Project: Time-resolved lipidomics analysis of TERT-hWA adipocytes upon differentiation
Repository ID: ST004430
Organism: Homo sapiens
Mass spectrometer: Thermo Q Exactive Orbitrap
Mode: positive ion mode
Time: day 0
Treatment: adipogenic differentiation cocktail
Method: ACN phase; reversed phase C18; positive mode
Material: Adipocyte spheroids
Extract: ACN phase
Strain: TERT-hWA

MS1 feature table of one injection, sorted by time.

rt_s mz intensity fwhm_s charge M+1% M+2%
1648 363.3109 5.0e4 21 - - -
1650 411.1727 1.2e5 500 - - -
1650 672.5260 6.1e4 119 - - -
1650 441.2105 5.9e4 180 - - -
1650 659.5137 5.4e4 127 - - -
1650 350.2177 5.2e4 58 - - -
1653 281.1652 1.3e5 590 - - -
1653 360.2015 5.6e4 26 - - -
1656 314.1962 1.5e5 781 - - -
1656 336.2019 1.3e5 476 - - -
1656 292.1756 6.8e4 48 - - -
1656 334.8373 5.8e4 87 - - -
1656 353.2299 5.6e4 80 - - -
1656 538.8006 5.0e4 18 - - -
1658 313.2738 1.2e5 579 - - -
1658 353.1574 8.1e4 702 - - -
1658 286.2016 7.4e4 772 - - -
1658 833.2424 5.6e4 32 - - -
1661 492.4418 1.6e5 362 - - -
1661 658.5107 1.4e5 973 - - -
1661 433.3316 1.2e5 624 - - -
1661 538.1640 8.1e4 576 - - -
1661 264.9100 8.0e4 267 - - -
1661 400.8279 7.8e4 792 - - -
1661 285.1691 7.2e4 659 - - -
1661 332.8971 6.4e4 246 - - -
1661 555.1770 5.6e4 29 - - -
1661 418.2437 5.3e4 64 - - -
1664 289.9318 1.5e5 201 - - -
1664 347.8903 8.3e4 209 - - -
1664 359.8591 7.5e4 354 - - -
1664 305.2454 5.6e4 21 - - -
1664 560.4235 5.5e4 37 - - -
1666 283.1902 9.3e4 710 - - -
1666 563.3705 6.6e4 447 - - -
1666 646.4600 6.3e4 50 - - -
1666 360.2374 5.8e4 18 - - -
1669 302.1965 1.1e5 1307 - - -
1669 480.1583 7.4e4 672 - - -
1669 309.2838 7.1e4 145 - - -
1669 279.1942 6.5e4 80 - - -
1669 281.0998 5.4e4 21 - - -
1669 269.0746 5.3e4 53 - - -
1671 271.1532 1.1e5 760 - - -
1671 326.2688 1.0e5 712 - - -
1671 362.2273 5.9e4 122 - - -
1671 273.1389 5.5e4 29 - - -
1671 258.2068 5.5e4 45 - - -
1674 546.3435 1.4e5 463 - - -
1674 765.5782 1.3e5 468 - - -
1674 293.1961 1.1e5 670 - - -
1674 276.8787 9.0e4 784 - - -
1674 665.4610 8.1e4 486 - - -
1674 281.2109 5.8e4 153 - - -
1674 390.8561 5.6e4 32 - - -
1677 378.2127 1.5e5 608 - - -
1677 320.8715 9.6e4 225 - - -
1677 497.3981 7.5e4 79 - - -
1677 257.1748 6.8e4 291 - - -
1677 380.2283 6.4e4 293 - - -
1679 258.1703 8.3e4 582 - - -
1679 274.1885 8.2e4 611 - - -
1679 524.8345 6.2e4 174 - - -
1679 389.1122 5.6e4 48 - - -
1679 538.8003 4.7e4 16 - - -
1682 295.2269 1.0e5 808 - - -
1682 293.2100 8.5e4 779 - - -
1682 387.1360 6.5e4 254 - - -
1682 297.2056 5.9e4 114 - - -
1682 284.3313 5.1e4 42 - - -
1682 330.1911 4.9e4 45 - - -
1682 325.2925 4.9e4 66 - - -
1682 372.2167 4.9e4 48 - - -
1682 291.1937 4.8e4 32 - - -
1682 483.8654 4.7e4 29 - - -
1685 414.3133 1.5e5 521 - - -
1685 554.1765 1.2e5 680 - - -
1685 469.3934 1.1e5 646 - - -
1685 456.2302 6.1e4 122 - - -
1685 391.3110 5.9e4 307 - - -
1685 327.3818 5.9e4 90 - - -
1685 350.2178 5.0e4 16 - - -
1687 272.2224 6.3e4 76 - - -
1687 268.1992 5.9e4 42 - - -
1687 429.8439 5.0e4 13 - - -
1690 380.2798 1.5e5 526 - - -
1690 453.3984 9.3e4 725 - - -
1690 402.3580 5.7e4 32 - - -
1690 400.2488 5.5e4 24 - - -
1693 364.2334 8.7e4 683 - - -
1693 420.2599 8.1e4 595 - - -
1693 322.8686 7.4e4 137 - - -
1693 388.8593 6.8e4 259 - - -
1693 328.2484 6.7e4 142 - - -
1693 555.4663 6.2e4 42 - - -
1693 261.1312 6.0e4 55 - - -
1693 286.2743 5.9e4 21 - - -
1693 560.4234 5.7e4 40 - - -
1693 344.2067 5.5e4 42 - - -
1693 253.1206 5.1e4 21 - - -
1695 274.1650 1.4e5 851 - - -
1695 270.2794 1.0e5 858 - - -
1695 493.4448 6.0e4 95 - - -
1695 520.4374 4.9e4 48 - - -
1698 646.4599 6.3e4 92 - - -
1701 256.1757 9.4e4 994 - - -
1701 283.1755 7.1e4 79 - - -
1701 290.2773 5.9e4 40 - - -
1701 386.2330 5.3e4 66 - - -
1701 378.3214 4.7e4 18 - - -
1703 400.2334 1.0e5 600 - - -
1703 670.8380 5.8e4 21 - - -
1703 332.8401 5.6e4 82 - - -
1706 366.2641 1.2e5 492 - - -
1706 448.3507 7.2e4 471 - - -
1706 357.9192 7.0e4 360 - - -
1706 460.3064 6.1e4 13 - - -
1706 360.2376 5.0e4 42 - - -
1706 291.1568 4.9e4 19 - - -
1709 252.1889 1.0e5 930 - - -
1709 465.3775 8.9e4 768 - - -
1709 297.1688 8.8e4 657 - - -
1709 369.2976 5.6e4 29 - - -
1709 290.9525 5.3e4 82 - - -
1711 416.3740 6.5e4 21 - - -
1711 560.5215 5.3e4 32 - - -
1711 300.2535 4.9e4 11 - - -
1714 348.2020 7.0e4 582 - - -
1714 305.1722 6.0e4 39 - - -
1714 305.2455 6.0e4 45 - - -
1716 344.1048 1.2e5 1310 - - -
1716 303.9851 7.0e4 286 - - -
1716 372.0662 5.6e4 21 - - -
1719 477.3330 6.1e4 50 - - -
1719 346.0319 5.9e4 254 - - -
1719 350.2178 5.5e4 34 - - -
1722 260.1496 1.1e5 787 - - -
1722 343.1731 9.3e4 747 - - -
1722 301.1635 7.2e4 479 - - -
1722 307.3040 6.2e4 26 - - -
1722 311.2947 5.7e4 103 - - -
1722 286.2743 5.6e4 42 - - -
1722 402.3581 5.2e4 29 - - -
1722 307.1519 4.7e4 18 - - -
1724 255.1958 1.2e5 1003 - - -
1724 258.2067 5.7e4 21 - - -
1727 428.1992 1.6e5 672 - - -
1727 562.5203 1.1e5 95 - - -
1727 320.2070 1.1e5 526 - - -
1727 310.2003 7.5e4 325 - - -
1727 297.2790 7.2e4 394 - - -
1727 563.8217 5.1e4 34 - - -
1727 287.1473 5.0e4 18 - - -
1730 450.3582 1.5e5 555 - - -
1730 702.5367 6.7e4 418 - - -
1732 628.5000 1.1e5 842 - - -
1732 555.4663 6.1e4 26 - - -
1732 319.2844 5.8e4 434 - - -
1732 439.8724 4.9e4 13 - - -
1735 309.2274 1.2e5 853 - - -
1735 416.3740 6.5e4 13 - - -
1735 364.1752 4.8e4 11 - - -
1737 339.1417 1.3e5 805 - - -
1737 362.2274 7.7e4 29 - - -
1737 555.1771 6.5e4 158 - - -
1737 374.2174 4.9e4 45 - - -
1740 321.2405 7.7e4 643 - - -
1740 832.2417 6.6e4 116 - - -
1743 322.2955 6.3e4 254 - - -
1743 638.6565 5.8e4 47 - - -
1743 493.8945 5.4e4 24 - - -
1743 278.1601 5.3e4 21 - - -
1745 288.1807 1.3e5 1165 - - -
1745 284.2667 1.2e5 1090 - - -
1745 297.1312 1.1e5 598 - - -
1745 278.2693 8.5e4 803 - - -
1745 377.2689 7.9e4 426 - - -
1745 470.8123 7.4e4 206 - - -
1745 389.1124 6.0e4 40 - - -
1745 279.1433 5.5e4 34 - - -
1745 297.2056 4.7e4 45 - - -
1745 253.1206 4.5e4 26 - - -
1748 332.9993 1.2e5 460 - - -
1748 262.1652 1.2e5 851 - - -
1748 265.1800 1.1e5 633 - - -
1748 493.4449 5.4e4 40 - - -
1748 418.2437 5.2e4 34 - - -
1751 338.2690 1.3e5 468 - - -
1751 299.2583 9.4e4 752 - - -
1751 267.2319 7.2e4 439 - - -
1751 290.9525 5.6e4 53 - - -
1751 273.1390 5.5e4 29 - - -
1751 468.8724 5.4e4 82 - - -
1753 338.2321 1.0e5 576 - - -
1753 613.1837 6.3e4 354 - - -
1753 371.1013 5.9e4 116 - - -
1753 284.2222 5.2e4 18 - - -
1756 260.1940 9.2e4 662 - - -
1756 290.1960 7.1e4 330 - - -
1756 316.2120 6.9e4 587 - - -
